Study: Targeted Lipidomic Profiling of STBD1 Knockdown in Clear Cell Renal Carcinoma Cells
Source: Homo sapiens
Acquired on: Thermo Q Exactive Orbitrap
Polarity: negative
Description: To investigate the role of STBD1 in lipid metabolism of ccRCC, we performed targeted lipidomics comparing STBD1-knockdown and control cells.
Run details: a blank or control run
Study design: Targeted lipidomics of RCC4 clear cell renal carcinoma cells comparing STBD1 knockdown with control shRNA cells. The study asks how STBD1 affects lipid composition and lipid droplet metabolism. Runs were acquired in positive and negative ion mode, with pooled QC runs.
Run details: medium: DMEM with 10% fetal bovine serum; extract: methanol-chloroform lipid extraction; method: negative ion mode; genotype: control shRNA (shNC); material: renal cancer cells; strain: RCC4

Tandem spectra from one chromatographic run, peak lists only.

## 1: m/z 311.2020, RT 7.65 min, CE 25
146.9605 107
149.0966 124
174.9555 999
311.1978 699

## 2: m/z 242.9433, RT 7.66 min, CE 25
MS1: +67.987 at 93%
97.9400 39
146.9606 272
174.9553 999
225.1496 99

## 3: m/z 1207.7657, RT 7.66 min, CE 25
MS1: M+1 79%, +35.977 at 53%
103.9857 571
221.1548 999
230.1633 803
455.1288 677

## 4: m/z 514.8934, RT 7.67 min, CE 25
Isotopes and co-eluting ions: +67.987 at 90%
111.0884 221
136.0120 228
174.9553 999
242.9430 691
303.6759 185
502.3215 212
509.0273 232

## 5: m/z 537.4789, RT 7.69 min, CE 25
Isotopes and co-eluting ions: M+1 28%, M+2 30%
97.4791 999
123.7921 463
139.0896 484
224.6006 513
259.6015 439
275.4152 483
275.7651 520
312.8789 481

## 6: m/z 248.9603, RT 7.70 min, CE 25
112.9844 999

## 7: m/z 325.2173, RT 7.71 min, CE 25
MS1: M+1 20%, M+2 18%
111.1118 64
163.1115 70
325.2181 999

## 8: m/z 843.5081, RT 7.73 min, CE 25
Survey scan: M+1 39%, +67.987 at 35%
95.9948 112
152.9954 133
170.9795 127
172.0756 120
241.2171 185
286.3145 119
288.2948 165
504.2357 300
561.7406 116
688.4931 178
775.5253 999
843.5189 377

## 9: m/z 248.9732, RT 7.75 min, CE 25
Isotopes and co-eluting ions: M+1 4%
112.9845 14
248.9731 999

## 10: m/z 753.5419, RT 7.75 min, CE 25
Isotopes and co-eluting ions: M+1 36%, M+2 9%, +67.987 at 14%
78.9576 202
96.9679 21
152.9949 385
241.2171 999
288.2928 351
377.2101 753
377.2585 34
395.2203 237
424.2302 24
424.2855 141
442.2961 29
666.5099 749
753.5406 179

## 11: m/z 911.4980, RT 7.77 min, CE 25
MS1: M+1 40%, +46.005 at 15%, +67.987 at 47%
267.1214 182
319.0476 173
482.5057 169
506.1766 194
576.4428 625
775.5251 999
797.9132 194
843.5103 448

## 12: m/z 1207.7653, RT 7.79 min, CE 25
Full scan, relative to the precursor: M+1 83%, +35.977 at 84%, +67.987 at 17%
98.9721 151
126.8462 190
180.0782 307
205.1593 263
220.1467 252
221.1543 999
277.1808 266
437.2558 237
509.6591 202
568.9936 164
607.3992 222
655.4207 477
915.5969 218

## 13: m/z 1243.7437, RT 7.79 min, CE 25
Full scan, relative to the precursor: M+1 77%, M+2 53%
85.8984 247
148.0169 254
220.1459 342
221.1542 999
270.1228 290
274.0475 337
323.8963 277
655.4236 640
699.3918 290

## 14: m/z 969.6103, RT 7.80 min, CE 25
117.0201 237
205.1590 421
221.7489 274
281.2483 285
423.8341 245
445.9893 266
477.3083 229
533.2759 999
751.4384 621
774.8728 282
969.6084 890

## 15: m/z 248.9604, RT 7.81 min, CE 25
112.9843 999

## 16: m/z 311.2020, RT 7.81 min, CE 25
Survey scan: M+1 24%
117.9852 43
146.9599 74
149.0962 141
174.9555 644
299.7993 58
311.1994 999

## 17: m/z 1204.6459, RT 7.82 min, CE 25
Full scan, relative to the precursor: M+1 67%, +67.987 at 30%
89.0227 227
112.9845 999
179.0552 414
379.7363 234
918.2893 283
1009.9946 238
1022.6667 558
1044.6534 327

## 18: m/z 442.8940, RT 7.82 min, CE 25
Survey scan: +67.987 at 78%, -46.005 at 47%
80.0430 164
94.5572 188
97.4776 999
101.0472 189
102.9551 296
109.6683 165

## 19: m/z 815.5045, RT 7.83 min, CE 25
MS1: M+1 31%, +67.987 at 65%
160.9481 253
242.8313 256
255.2328 758
281.2491 865
283.8302 255
323.3479 280
545.9211 274
576.4398 999
747.5142 468

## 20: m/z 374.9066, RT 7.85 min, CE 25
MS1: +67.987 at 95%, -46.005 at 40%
76.7655 279
97.4758 351
97.4814 350
102.9551 999
129.4525 312
134.5178 304
219.5781 272

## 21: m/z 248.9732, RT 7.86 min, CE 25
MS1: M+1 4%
112.9845 13
248.9732 999

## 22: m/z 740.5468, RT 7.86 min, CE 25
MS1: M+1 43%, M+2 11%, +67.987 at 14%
152.9948 78
171.0059 22
241.2171 394
288.2927 999
377.2097 34
469.2566 38
740.5467 544

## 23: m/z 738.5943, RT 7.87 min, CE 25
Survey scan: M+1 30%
76.9553 119
89.0223 339
90.0265 84
101.0227 372
113.0231 145
119.0336 311
128.9236 90
179.0557 129
229.1116 105
241.2166 247
286.2801 319
301.2174 102
529.5345 205
530.5350 559
692.5900 999

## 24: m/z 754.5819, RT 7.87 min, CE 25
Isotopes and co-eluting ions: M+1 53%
78.9572 307
89.9761 184
152.9949 746
178.0175 209
202.1986 179
241.2160 999
242.2210 540
328.2111 194
345.0742 240
377.2102 552
378.2145 409
395.2184 253
424.2895 207
654.2612 231
667.5115 894

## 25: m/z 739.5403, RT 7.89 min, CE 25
152.9949 59
171.0056 36
241.2170 382
287.2864 999
377.2112 32
469.2585 35
739.5403 496

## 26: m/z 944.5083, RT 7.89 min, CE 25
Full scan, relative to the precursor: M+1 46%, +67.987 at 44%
112.9844 102
152.9948 47
241.2175 195
242.9658 29
288.2926 501
310.9526 58
377.2091 43
469.2560 26
476.5789 26
500.3413 20
740.4113 31
740.5468 999
808.5349 27

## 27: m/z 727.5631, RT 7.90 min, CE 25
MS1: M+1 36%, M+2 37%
161.2001 262
315.8878 284
583.0516 274
724.0172 312
727.5586 999

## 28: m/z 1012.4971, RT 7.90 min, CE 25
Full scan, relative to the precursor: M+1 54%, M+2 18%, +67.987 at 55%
76.9850 37
112.9845 239
241.2177 148
288.2927 472
310.9523 187
378.9405 48
451.2478 50
473.3639 51
601.8453 43
740.5471 999
808.5269 77

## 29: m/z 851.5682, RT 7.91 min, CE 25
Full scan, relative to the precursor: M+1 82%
100.9323 455
115.9197 999
158.9749 914
230.0143 390
281.2500 196
301.2179 312
768.5075 225

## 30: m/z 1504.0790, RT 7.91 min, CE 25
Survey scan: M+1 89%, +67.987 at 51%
97.4735 170
97.4804 707
121.8580 85
152.9950 96
232.0704 94
241.2179 618
283.6238 98
288.2925 999
557.1410 103
634.4094 98
677.0822 94
740.5473 952
741.5491 107
743.9370 101
847.5308 96

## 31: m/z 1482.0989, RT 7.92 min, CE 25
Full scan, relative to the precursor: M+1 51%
152.9948 122
230.1276 80
241.2167 244
282.0200 75
288.2923 844
469.2524 69
740.5487 999
1360.5457 80
1368.5702 83

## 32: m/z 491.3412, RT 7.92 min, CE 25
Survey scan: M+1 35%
81.2254 52
85.4079 55
88.1908 64
93.4163 55
94.6969 48
97.4749 152
97.4818 155
144.6459 51
151.5985 60
219.2116 54
433.2632 999
470.4698 61

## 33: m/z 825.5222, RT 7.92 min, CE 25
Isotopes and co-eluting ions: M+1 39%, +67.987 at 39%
140.8388 120
241.2172 551
288.2917 999
594.9962 132
662.5696 170
740.5483 958
751.9600 150
825.5198 361

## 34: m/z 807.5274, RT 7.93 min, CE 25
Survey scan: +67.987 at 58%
85.9464 84
113.9910 118
231.2868 88
241.2171 391
287.2857 999
321.3471 100
420.6672 96
443.8353 118
739.5404 954

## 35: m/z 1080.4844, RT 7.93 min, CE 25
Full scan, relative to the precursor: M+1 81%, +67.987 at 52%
112.9842 329
172.0050 79
188.2025 84
288.2932 336
347.0607 96
378.9395 107
456.3276 80
740.5469 999
808.5291 142
862.1992 95

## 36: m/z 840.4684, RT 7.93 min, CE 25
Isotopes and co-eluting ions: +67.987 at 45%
94.9950 481
169.9602 483
230.2340 523
270.8188 455
299.9577 470
665.0165 509
840.4616 999

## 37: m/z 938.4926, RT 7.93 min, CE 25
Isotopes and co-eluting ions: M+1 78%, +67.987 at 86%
147.9535 207
236.9470 726
301.1316 226
304.9354 999
310.9851 303
328.9963 672
363.0784 193
427.8867 202
448.0035 210
547.6245 205
575.1896 275
576.3605 404
576.4517 631
590.6243 194
780.7191 236
801.1573 237

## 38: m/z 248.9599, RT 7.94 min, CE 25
112.9844 999

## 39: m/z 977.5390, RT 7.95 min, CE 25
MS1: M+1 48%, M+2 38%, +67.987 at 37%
99.8502 63
104.8945 79
152.9948 66
182.8326 73
241.0122 122
281.2481 151
283.2647 93
295.7689 69
325.6927 79
327.2333 170
358.0603 72
376.8687 81
419.2559 88
443.2438 78
557.3688 87
581.3083 122
773.5350 115
909.5531 999

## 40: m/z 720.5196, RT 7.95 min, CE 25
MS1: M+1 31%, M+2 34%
125.0894 816
230.0257 999
233.7960 790
673.4517 849
